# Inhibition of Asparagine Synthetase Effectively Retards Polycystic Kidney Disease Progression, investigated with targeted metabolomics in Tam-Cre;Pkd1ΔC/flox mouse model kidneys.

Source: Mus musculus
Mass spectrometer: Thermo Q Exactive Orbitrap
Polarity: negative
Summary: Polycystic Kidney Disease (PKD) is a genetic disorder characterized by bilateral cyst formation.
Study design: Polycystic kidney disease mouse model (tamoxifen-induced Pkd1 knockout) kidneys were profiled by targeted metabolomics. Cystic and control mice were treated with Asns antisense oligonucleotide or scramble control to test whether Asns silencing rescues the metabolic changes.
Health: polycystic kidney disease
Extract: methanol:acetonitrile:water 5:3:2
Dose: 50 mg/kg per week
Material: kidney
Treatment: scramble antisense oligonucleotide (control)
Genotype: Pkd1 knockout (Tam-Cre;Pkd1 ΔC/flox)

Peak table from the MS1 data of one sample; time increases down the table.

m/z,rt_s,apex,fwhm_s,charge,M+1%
112.986,71,1.8e5,2,-,-
85.004,72,1.4e5,4,-,-
127.001,73,3.2e5,4,-,-
74.025,73,2.7e5,2,-,-
89.024,73,2.6e5,9,-,-
177.968,73,1.5e5,4,-,-
98.025,73,2.9e5,7,-,-
109.041,73,1.3e5,1,1,9
164.072,73,2.3e5,3,-,-
126.965,74,4.9e5,4,-,-
132.923,74,7.5e4,29,-,-
112.986,74,1.8e5,2,-,-
97.041,74,1.7e5,5,-,-
85.004,75,1.5e5,2,-,-
74.025,75,2.7e5,2,-,-
187.010,76,8.3e4,27,-,-
121.030,76,9.4e4,2,-,-
126.965,76,4.8e5,2,-,-
116.035,76,9.0e4,9,-,-
164.072,77,2.3e5,3,-,-
86.025,77,1.7e5,20,-,-
103.004,77,1.1e5,2,-,-
121.030,77,8.4e4,2,-,-
115.040,77,9.9e4,6,-,-
87.009,77,7.9e4,9,-,-
74.025,78,2.7e5,6,-,-
99.020,78,1.4e5,8,-,-
94.981,78,9.6e4,11,-,-
127.001,78,3.0e5,2,-,-
69.009,79,1.3e5,3,-,-
75.009,79,3.8e5,6,-,-
98.025,79,2.9e5,20,-,-
85.004,79,1.6e5,4,-,-
97.041,79,1.6e5,3,-,-
106.041,79,1.1e5,9,-,-
84.009,79,6.7e4,56,-,-
80.917,79,4.1e5,8,-,-
99.020,79,1.3e5,1,-,-
187.010,79,9.7e4,1,-,-
126.965,80,4.7e5,5,-,-
127.001,80,3.1e5,3,-,-
109.041,80,1.4e5,11,-,-
69.009,80,1.3e5,6,-,-
115.051,80,2.8e5,17,-,-
121.030,80,9.8e4,4,-,-
177.968,81,1.6e5,9,-,-
72.009,81,1.6e5,29,-,-
85.004,81,1.5e5,2,-,-
116.035,81,8.4e4,2,-,-
103.015,81,6.9e4,47,-,-
80.917,81,4.2e5,3,-,-
89.024,81,2.5e5,1,-,-
112.986,81,2.0e5,8,-,-
117.929,82,1.2e5,34,-,-
74.025,83,2.6e5,1,-,-
99.020,83,1.3e5,2,-,-
127.001,83,3.0e5,2,-,-
74.025,84,2.7e5,1,-,-
177.968,84,1.4e5,2,-,-
89.024,84,2.5e5,3,-,-
85.004,84,1.4e5,4,-,-
99.020,84,1.3e5,2,-,-
74.025,85,2.7e5,5,-,-
112.986,85,1.8e5,3,-,-
103.004,86,1.1e5,5,-,-
177.968,86,1.5e5,2,-,-
68.014,86,2.8e5,11,-,-
85.004,86,1.5e5,1,-,-
134.895,86,1.3e5,5,-,-
126.965,87,4.8e5,4,-,-
80.917,87,4.5e5,4,-,-
75.009,87,3.8e5,8,-,-
112.986,87,1.9e5,1,-,-
201.026,87,1.0e5,19,-,-
127.001,88,3.0e5,3,-,-
177.968,88,1.4e5,2,-,-
97.041,88,1.6e5,11,-,-
85.004,88,1.5e5,2,-,-
102.020,88,6.1e4,55,-,-
72.009,88,1.7e5,27,-,-
87.009,88,8.6e4,12,-,-
89.024,89,2.5e5,2,-,-
121.030,89,9.5e4,5,-,-
187.010,89,1.2e5,7,-,-
74.025,90,2.6e5,3,-,-
113.036,90,1.7e5,47,-,-
109.041,90,1.3e5,2,-,-
103.004,90,1.1e5,2,-,-
106.041,90,1.0e5,5,-,-
94.981,90,9.2e4,16,-,-
178.844,90,7.0e4,4,-,-
85.004,91,1.5e5,10,-,-
172.994,91,7.0e4,19,-,-
83.025,91,7.1e5,2,-,-
97.041,91,1.4e5,3,-,-
187.010,91,1.1e5,2,-,-
109.041,92,1.1e5,2,-,-
89.024,92,2.5e5,5,-,-
151.040,92,2.1e5,14,-,-
116.035,92,8.5e4,25,-,-
80.917,93,5.6e5,7,-,-
115.040,93,1.1e5,18,-,-
121.030,93,1.0e5,4,-,-
187.010,93,1.3e5,1,-,-
127.001,93,2.8e5,3,-,-
69.009,93,1.2e5,17,-,-
99.020,93,1.2e5,2,1,5
126.965,93,5.0e5,7,-,-
74.025,93,2.5e5,2,-,-
89.024,94,2.3e5,1,-,-
103.004,94,1.0e5,2,-,-
68.014,94,2.8e5,5,-,-
106.041,94,9.3e4,5,1,8
75.009,95,3.7e5,5,1,2
97.041,95,1.5e5,4,-,-
87.009,95,7.3e4,2,-,-
98.025,95,2.8e5,7,-,-
74.025,95,2.5e5,2,1,4
109.041,95,1.1e5,5,-,-
121.030,96,9.3e4,1,-,-
112.986,96,2.0e5,9,-,-
172.994,96,7.2e4,2,-,-
89.024,96,2.6e5,3,-,-
187.010,97,1.3e5,4,-,-
121.030,97,1.1e5,2,-,-
312.095,97,8.7e4,8,1,16
115.040,97,1.0e5,2,-,-
115.051,97,2.7e5,2,-,-
126.965,98,5.0e5,4,-,-
109.041,98,1.1e5,1,-,-
134.895,98,1.4e5,2,-,-
187.010,98,1.3e5,2,-,-
74.025,98,2.6e5,2,-,-
126.965,99,4.8e5,2,-,-
127.001,99,3.0e5,4,-,-
80.917,100,6.2e5,6,-,-
85.004,100,1.3e5,2,-,-
109.041,100,1.2e5,3,-,-
87.009,100,8.4e4,4,-,-
75.009,100,3.2e5,3,-,-
89.024,100,2.6e5,1,-,-
141.017,101,3.6e5,4,-,-
121.030,101,1.1e5,3,-,-
115.040,101,1.1e5,2,-,-
114.020,101,7.3e4,65,-,-
98.025,101,2.7e5,3,-,-
74.025,101,2.5e5,1,-,-
187.010,101,1.4e5,3,-,-
89.024,102,2.7e5,2,-,-
103.004,102,9.9e4,2,-,-
109.041,102,1.2e5,1,-,-
187.098,103,1.0e5,2,-,-
75.009,103,2.6e5,3,-,-
85.004,103,1.3e5,5,-,-
121.030,104,1.2e5,3,-,-
87.009,104,8.2e4,4,-,-
178.844,104,5.1e5,2,-,-
172.994,104,1.2e5,12,-,-
140.919,104,7.2e4,5,-,-
142.917,104,6.9e4,5,-,-
207.942,104,6.7e4,55,-,-
538.720,104,6.6e5,1,-,-
556.722,104,6.2e5,1,1,17
267.036,104,4.9e5,2,1,14
180.842,104,4.8e5,2,-,-
540.718,104,4.7e5,1,1,8
536.722,104,4.2e5,1,1,9
914.600,104,2.6e5,1,-,-
524.784,104,2.4e5,1,-,-
554.724,104,2.1e5,1,-,-
251.041,104,1.3e5,1,-,-
534.724,104,1.2e5,1,-,-
538.799,104,1.0e5,1,-,-
517.794,104,1.0e5,1,-,-
494.771,104,9.0e4,1,-,-
528.780,104,8.6e4,1,-,-
191.020,104,8.1e4,2,-,-
222.956,104,7.8e4,61,-,-
394.881,104,7.3e4,1,-,-
540.797,104,6.8e4,2,-,-
540.758,104,6.1e4,1,-,-
916.598,104,3.8e5,1,1,13
68.014,104,2.7e5,7,-,-
519.792,104,2.4e5,1,-,-
432.085,104,2.4e5,1,-,-
98.025,104,2.4e5,11,-,-
560.717,104,2.3e5,1,1,24
521.790,104,2.1e5,1,-,-
526.781,104,1.9e5,2,-,-
109.041,104,1.8e5,5,-,-
97.041,104,1.7e5,13,-,-
410.876,104,1.4e5,1,-,-
95.025,104,1.2e5,16,-,-
912.602,104,1.2e5,1,-,-
175.025,104,1.1e5,1,-,-
920.593,104,1.1e5,1,-,-
523.788,104,1.1e5,1,-,-
254.951,104,8.7e4,1,-,-
256.949,104,8.3e4,1,-,-
412.873,104,8.3e4,1,-,-
